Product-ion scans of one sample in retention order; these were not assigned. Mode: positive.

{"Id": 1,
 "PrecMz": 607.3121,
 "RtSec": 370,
 "peaks": [[464.2192,100],[589.3011,90],[465.2248,90],[466.2285,53],[406.2083,51],[301.1519,50],[590.3000,49],[299.1396,41],[421.2307,39],[447.2171,35],[405.2065,35],[348.2046,30],[303.1734,30],[302.1564,29],[180.1046,29],[346.1939,29],[392.1859,27],[571.2811,26],[120.0784,24],[337.1110,23],[450.2072,23],[283.1405,23],[467.2325,22],[422.2390,21],[313.1179,20],[245.1092,19],[289.1550,19],[168.1005,19]]}

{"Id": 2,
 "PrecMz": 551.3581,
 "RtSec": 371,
 "peaks": [[426.2743,100],[300.1824,97],[301.1891,87],[551.3584,59],[299.1743,57],[427.2770,37],[549.3421,35],[425.2674,21],[424.2620,19],[302.1906,12],[162.0907,8],[301.2494,7],[227.1636,6],[122.0982,6],[378.1739,6],[180.1006,6],[409.2395,5],[428.2791,5],[307.1435,5],[549.4085,5],[437.7510,5],[169.0853,4],[307.1164,4],[258.1609,4],[385.3433,4],[205.0706,4],[440.2082,4],[539.3029,4]]}

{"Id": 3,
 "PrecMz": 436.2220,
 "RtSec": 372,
 "peaks": [[144.0440,100],[168.1026,14],[145.0472,13],[181.1045,12],[320.2902,10],[150.0933,9],[313.2039,9],[140.0691,8],[233.1556,8],[159.1153,8],[304.2997,8],[421.3805,8],[124.0754,8],[166.0819,7],[304.2624,7],[419.3705,6],[97.1298,6],[195.0983,6],[269.8072,6],[308.1483,6],[211.1253,6],[328.3108,6],[347.1909,6],[216.0738,5],[133.1014,5],[404.2485,5],[116.0476,5],[185.1040,5]]}

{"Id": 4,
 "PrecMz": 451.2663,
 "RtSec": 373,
 "peaks": [[451.2668,100],[349.2346,30],[391.2474,20],[449.2534,17],[335.3042,15],[159.0922,13],[120.0801,12],[295.0829,12],[377.2047,11],[350.2427,11],[328.1966,11],[393.2759,10],[217.0129,10],[331.2088,10],[212.1011,10],[448.3015,9],[243.0408,9],[272.1536,9],[96.0885,9],[161.1306,9],[219.0910,9],[280.1769,9],[247.0847,9],[281.1260,8],[287.1369,8],[123.0834,8],[141.9892,8],[268.1350,8]]}

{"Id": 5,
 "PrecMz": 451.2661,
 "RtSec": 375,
 "peaks": [[451.2646,100],[349.2347,40],[350.2366,33],[391.2492,31],[295.1998,28],[431.3152,18],[315.1826,18],[109.0275,18],[202.1267,16],[230.0190,16],[359.2404,15],[370.4138,14],[389.1025,13],[449.3081,13],[374.2442,12],[393.2604,12],[263.1054,12],[166.0801,12],[180.0522,11],[183.9324,11],[318.2053,11],[337.3118,11],[404.8285,11],[163.1504,11],[197.0719,11],[209.1270,11],[263.8622,11],[313.2253,11]]}

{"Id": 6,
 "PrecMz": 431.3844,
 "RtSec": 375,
 "peaks": [[296.2943,100],[414.3377,83],[313.3198,56],[412.3236,45],[413.3256,24],[146.0262,17],[415.3346,17],[297.2989,17],[161.1364,16],[273.2240,16],[145.0970,15],[305.1275,15],[128.0701,15],[316.1556,14],[201.0909,14],[105.0760,13],[271.2188,13],[277.0830,13],[311.2619,13],[414.2354,12],[191.0729,12],[412.3868,12],[314.3222,12],[261.1023,12],[361.2513,12],[288.2326,11],[155.0792,11],[156.1585,11]]}

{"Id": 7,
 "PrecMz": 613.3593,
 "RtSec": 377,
 "peaks": [[180.1017,100],[181.1049,15],[305.1835,10],[138.0926,4],[166.0888,4],[303.1802,3],[227.1069,3],[126.0891,3],[486.2398,3],[611.3488,3],[267.0618,3],[345.1947,3],[487.5384,3],[362.1698,3],[469.2507,3],[303.0804,2],[397.1106,2],[478.1868,2],[507.0413,2],[160.0725,2],[133.0693,2],[285.1008,2],[114.0932,2],[264.1011,2],[299.1354,2],[325.2108,2],[456.7766,2],[594.3681,2]]}

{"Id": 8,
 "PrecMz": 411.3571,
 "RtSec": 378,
 "peaks": [[250.2512,100],[251.2526,25],[409.2568,16],[155.0683,13],[293.2944,11],[274.0970,11],[369.1902,11],[109.1011,10],[341.2358,10],[355.0832,10],[250.1339,9],[345.0553,9],[112.0809,9],[161.1288,9],[183.1271,8],[259.2810,8],[282.0966,8],[274.2166,8],[262.1246,8],[265.1617,8],[307.2036,8],[286.0297,8],[318.2938,8],[227.1069,8],[279.1530,8],[150.0956,8],[164.0742,8],[363.2563,8]]}

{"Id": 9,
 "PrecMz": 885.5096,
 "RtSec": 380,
 "peaks": [[885.5125,100],[760.4294,21],[120.0788,15],[343.1597,15],[883.5003,13],[455.2933,12],[591.3132,12],[583.6746,11],[191.0987,11],[592.3168,10],[456.3006,10],[468.2432,9],[394.1412,9],[517.3366,9],[528.2231,9],[691.8138,9],[612.7208,9],[573.6904,9],[593.3345,9],[149.0259,8],[452.2680,8],[517.7362,8],[427.0992,8],[159.0911,8],[489.1459,8],[746.2239,8],[272.1598,8],[437.1024,8]]}

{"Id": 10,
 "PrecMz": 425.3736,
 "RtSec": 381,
 "peaks": [[290.2846,100],[291.2896,40],[307.3091,38],[224.2398,22],[303.1634,15],[166.0914,14],[423.2648,14],[120.0837,11],[203.9450,10],[321.6967,10],[211.2132,10],[269.8627,9],[131.0455,9],[110.0682,9],[239.0767,9],[226.0656,9],[255.1749,9],[305.1257,9],[315.6785,9],[45.9806,9],[168.1001,9],[376.2707,9],[227.1249,9],[251.1226,9],[326.1543,9],[273.2123,8],[275.2478,8],[278.2471,8]]}

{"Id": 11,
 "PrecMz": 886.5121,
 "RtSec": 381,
 "peaks": [[886.5103,100],[760.4312,53],[884.4921,51],[883.5157,51],[761.4295,47],[468.2563,39],[343.1702,38],[455.2935,36],[640.3250,36],[456.3052,33],[595.2588,31],[115.9906,31],[411.1681,28],[599.2698,28],[348.1378,26],[642.2409,26],[689.1763,26],[186.1278,25],[315.1595,25],[706.8318,25],[436.6788,24],[709.7255,24],[498.1910,24],[580.2906,24],[694.3102,23],[736.3259,23],[131.0660,23],[173.0766,23]]}

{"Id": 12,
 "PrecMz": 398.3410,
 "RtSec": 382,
 "peaks": [[398.3410,100],[145.1056,20],[132.0897,19],[282.2769,15],[201.1669,14],[346.1750,13],[126.0873,12],[166.0786,12],[347.1742,12],[281.2259,12],[137.0705,12],[147.1224,12],[160.1004,12],[113.9764,12],[270.1483,12],[331.2185,12],[120.0850,11],[143.1664,11],[212.1618,11],[228.2226,11],[220.0541,11],[255.0479,11],[258.1220,11],[139.1283,11],[123.1186,10],[200.1280,10],[245.1338,10],[303.1823,10]]}

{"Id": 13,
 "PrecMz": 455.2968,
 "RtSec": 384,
 "peaks": [[455.2974,100],[453.2838,57],[145.0969,26],[393.2636,25],[120.0785,23],[126.0895,23],[320.2899,21],[299.1497,19],[396.2849,18],[110.0781,18],[166.0807,18],[395.2723,17],[137.0238,17],[311.1553,17],[112.0766,17],[121.1087,16],[139.0673,16],[320.9875,16],[321.2084,16],[128.1131,16],[137.0447,16],[325.0817,16],[290.0509,15],[273.0657,15],[314.0771,15],[418.2843,15],[133.1060,15],[165.0943,15]]}

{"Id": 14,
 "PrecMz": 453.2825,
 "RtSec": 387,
 "peaks": [[453.2830,100],[393.2609,24],[451.2710,8],[375.2512,7],[395.2750,6],[351.2482,5],[394.2677,4],[391.2356,3],[295.1539,3],[252.1991,3],[237.0979,3],[357.2791,3],[147.1140,3],[334.2635,3],[174.1037,3],[376.2632,3],[302.2479,2],[399.3379,2],[297.9755,2],[192.1446,2],[361.2250,2],[363.3059,2],[249.1923,2],[370.3183,2],[218.0567,2],[293.1989,2],[222.0699,2],[187.1436,2]]}

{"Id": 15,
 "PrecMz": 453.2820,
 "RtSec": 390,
 "peaks": [[453.2814,100],[351.2494,15],[393.2630,11],[375.2477,6],[352.2541,3],[451.2631,3],[374.2997,2],[417.3426,2],[375.3047,2],[357.2811,2],[193.1313,2],[278.2794,2],[376.2499,2],[353.1887,2],[103.0572,2],[414.2881,2],[144.0810,2],[195.1390,2],[171.1220,2],[310.1181,1],[119.0851,1],[126.0954,1],[148.0399,1],[259.2020,1],[394.2621,1],[395.2794,1],[296.1489,1],[123.0612,1]]}

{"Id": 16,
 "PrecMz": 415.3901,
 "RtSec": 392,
 "peaks": [[280.2996,100],[297.3250,51],[298.3314,19],[281.3051,18],[253.1962,15],[157.1062,10],[212.2360,8],[242.1244,8],[105.0749,8],[263.1200,8],[295.1988,8],[397.3316,8],[367.2681,7],[295.2571,7],[162.1161,6],[350.1660,6],[287.1503,6],[180.0629,6],[121.1044,6],[244.0459,6],[328.1318,6],[329.0073,6],[142.1290,6],[177.9565,6],[70.9739,6],[130.0705,6],[413.2749,6],[401.3166,6]]}

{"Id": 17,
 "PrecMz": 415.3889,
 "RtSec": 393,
 "peaks": [[280.3003,100],[281.3043,50],[297.3264,40],[91.0553,12],[413.3202,12],[147.1165,11],[288.1243,11],[295.2033,11],[254.1971,10],[269.0971,10],[161.1017,10],[230.1230,10],[396.3242,9],[271.1983,9],[242.1175,8],[224.1105,8],[244.1330,8],[216.1042,8],[105.0709,8],[371.2677,8],[229.1548,7],[187.0769,7],[397.3823,7],[159.1132,7],[181.1128,6],[253.2091,6],[103.1180,6],[250.9727,6]]}

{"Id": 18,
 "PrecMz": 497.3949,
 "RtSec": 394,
 "peaks": [[320.2944,100],[337.3203,48],[105.0689,11],[167.1148,11],[321.2923,11],[261.0255,11],[223.1732,10],[334.2709,9],[317.2452,9],[321.3621,9],[339.3233,9],[131.0921,8],[201.1305,8],[209.1272,8],[223.1398,8],[495.2932,8],[263.1332,8],[411.1202,8],[202.8453,8],[328.2473,8],[263.1010,8],[125.8309,8],[161.1282,8],[300.1756,8],[163.1137,7],[173.1286,7],[121.0652,7],[191.1210,7]]}

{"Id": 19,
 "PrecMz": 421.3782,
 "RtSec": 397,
 "peaks": [[421.3749,100],[336.2891,34],[304.2975,31],[278.2384,30],[295.1947,28],[280.2809,28],[346.3155,25],[198.1023,22],[297.1248,22],[297.9958,20],[233.1405,19],[274.0356,18],[337.3051,18],[392.2415,18],[110.1011,17],[363.3362,17],[216.1235,17],[355.2054,17],[119.0851,17],[259.0794,17],[300.1890,17],[367.0737,17],[129.1185,17],[166.0089,17],[181.0555,17],[302.2049,17],[346.2637,17],[184.1192,16]]}

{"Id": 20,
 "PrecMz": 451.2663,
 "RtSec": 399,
 "peaks": [[250.2525,100],[451.2656,89],[393.2567,32],[251.2589,30],[351.2521,27],[173.1337,26],[176.0710,23],[161.1293,22],[349.2411,22],[449.2525,21],[109.1002,20],[276.2660,19],[159.1458,18],[394.2704,18],[174.9755,17],[299.9240,17],[449.7604,16],[279.8444,16],[159.1176,16],[329.2203,16],[208.0648,15],[347.2264,15],[229.8833,15],[187.1663,15],[345.1367,15],[415.3196,15],[182.1816,15],[434.2753,15]]}

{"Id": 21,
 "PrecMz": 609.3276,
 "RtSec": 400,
 "peaks": [[484.2422,100],[317.1483,60],[485.2502,40],[331.1626,27],[168.1010,26],[486.2522,24],[275.1750,18],[466.2281,13],[180.1012,12],[361.1782,12],[468.2520,12],[299.1395,11],[166.0903,11],[332.1663,11],[340.1474,10],[319.1670,10],[331.2104,10],[289.1527,10],[343.1667,10],[293.1845,9],[439.2041,9],[150.0928,9],[287.1403,9],[485.3009,9],[341.2354,9],[494.1798,8],[323.0781,8],[484.3188,8]]}

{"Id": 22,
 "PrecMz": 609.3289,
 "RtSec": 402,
 "peaks": [[484.2442,100],[168.1034,37],[293.1848,34],[331.1667,34],[317.1498,32],[485.2484,32],[486.2525,23],[609.3278,21],[275.1739,17],[468.2374,17],[593.3329,17],[299.1437,15],[169.1021,15],[276.1753,14],[150.0920,13],[126.0896,13],[318.1548,13],[180.1019,12],[456.2471,12],[343.1664,12],[332.1661,12],[466.2257,11],[301.1541,11],[313.1199,11],[305.1541,11],[487.2566,11],[480.8379,10],[231.1721,9]]}

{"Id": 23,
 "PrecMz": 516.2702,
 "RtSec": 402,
 "peaks": [[359.1599,100],[345.1411,71],[484.2388,60],[152.1076,42],[346.1484,41],[500.3675,34],[357.1751,32],[360.1689,31],[347.1544,24],[287.1420,24],[301.1512,22],[188.0692,21],[210.1573,20],[449.2757,20],[335.9336,20],[513.3318,19],[240.1274,18],[360.2094,18],[394.6666,18],[486.2428,18],[125.1050,18],[260.1493,17],[469.2162,17],[485.2502,17],[163.0742,17],[166.0833,17],[331.1707,17],[312.0550,16]]}

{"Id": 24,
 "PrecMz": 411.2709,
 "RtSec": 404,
 "peaks": [[411.2711,100],[409.2572,16],[200.1365,15],[218.0917,11],[228.0396,11],[135.1179,10],[147.1225,10],[95.0547,10],[165.0372,9],[331.1453,9],[248.0932,9],[207.1340,9],[286.0197,9],[409.3371,9],[107.0874,9],[126.0874,9],[321.2228,9],[145.0850,8],[161.1297,8],[186.1476,8],[277.1673,8],[301.0922,8],[313.0988,8],[133.0625,8],[139.0510,8],[319.2415,8],[109.0753,8],[112.0767,8]]}

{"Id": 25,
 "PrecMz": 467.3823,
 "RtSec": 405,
 "peaks": [[290.2840,100],[307.3105,26],[291.2877,24],[236.2371,13],[188.0691,12],[113.1377,10],[152.1457,9],[237.2394,9],[344.1729,9],[95.0818,8],[223.1611,8],[348.1305,8],[248.0711,8],[292.1638,8],[360.2545,8],[112.0851,7],[274.2528,7],[309.2212,7],[289.0802,7],[340.2352,7],[143.0213,7],[359.0783,7],[345.1808,7],[227.1789,7],[252.1168,7],[295.2024,7],[301.2480,7],[343.1232,7]]}

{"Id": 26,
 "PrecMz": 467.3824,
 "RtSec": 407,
 "peaks": [[290.2849,100],[236.2365,31],[112.1114,29],[95.0842,27],[146.1631,26],[98.1000,22],[257.1203,19],[290.9963,19],[312.7014,19],[158.0789,19],[206.1624,19],[253.0425,19],[291.2901,18],[149.1366,18],[180.1082,18],[341.1232,18],[450.3776,17],[259.0667,17],[399.7611,17],[164.0835,17],[405.3193,17],[253.1848,17],[361.2076,17],[155.0873,16],[271.9600,16],[329.0939,16],[227.0812,16],[295.8756,16]]}

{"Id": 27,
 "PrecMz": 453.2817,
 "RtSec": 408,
 "peaks": [[453.2836,100],[451.2669,42],[145.1016,20],[351.2525,19],[269.1582,17],[393.2522,16],[250.2525,13],[133.1014,12],[349.2385,12],[103.0594,11],[163.1505,11],[315.1669,11],[107.9469,11],[223.2177,11],[397.3083,11],[283.2465,11],[251.1825,11],[313.1200,10],[157.0591,10],[166.1653,10],[451.3182,10],[194.1280,9],[213.1640,9],[395.2693,9],[109.0650,9],[149.1305,9],[139.0862,9],[211.1441,9]]}

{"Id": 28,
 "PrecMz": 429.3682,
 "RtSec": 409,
 "peaks": [[226.2508,100],[227.2540,28],[251.1816,20],[309.3134,17],[339.1511,16],[135.1157,15],[116.1342,15],[98.1028,15],[269.3038,15],[297.1491,15],[290.7422,15],[131.0820,14],[185.1326,14],[156.0717,14],[242.0640,14],[133.0740,13],[195.1084,13],[204.8461,13],[147.0840,13],[203.0917,13],[293.1128,13],[107.0854,13],[130.0656,13],[172.1203,13],[224.2286,13],[228.1338,13],[256.1159,13],[125.0628,12]]}

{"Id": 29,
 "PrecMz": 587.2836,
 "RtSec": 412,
 "peaks": [[587.2834,100],[299.1383,89],[585.2787,25],[301.1453,19],[297.1255,18],[255.1457,17],[343.1240,13],[300.1392,12],[195.0818,12],[256.1462,12],[126.0940,12],[248.1463,11],[225.1227,10],[527.2745,10],[392.1788,10],[235.1054,10],[429.3623,10],[378.7619,9],[259.1563,9],[246.1133,9],[486.2666,9],[282.0530,9],[456.3521,9],[463.2937,9],[290.1661,9],[298.1307,9],[474.3392,9],[284.1292,8]]}

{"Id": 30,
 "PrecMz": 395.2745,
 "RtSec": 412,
 "peaks": [[395.2759,100],[393.2573,24],[99.0484,22],[280.2985,19],[221.1627,15],[318.2301,14],[113.0891,13],[156.0641,13],[208.2081,13],[163.1478,13],[290.0984,12],[379.3049,12],[195.1762,12],[239.9395,12],[375.3114,12],[178.1342,12],[267.1204,12],[136.0743,12],[377.1585,12],[258.2323,12],[393.1395,12],[130.0643,11],[147.1200,11],[218.1270,11],[267.1691,11],[324.0555,11],[110.0740,11],[118.0722,11]]}

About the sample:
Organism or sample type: Homo sapiens
Instrument: maXis
Study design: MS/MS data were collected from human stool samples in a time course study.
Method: maXis instrument, MS/MS
Material: stool
Study: Human Stool Study from Human Stool
Keywords: Human, Time Course, Stool
Accession: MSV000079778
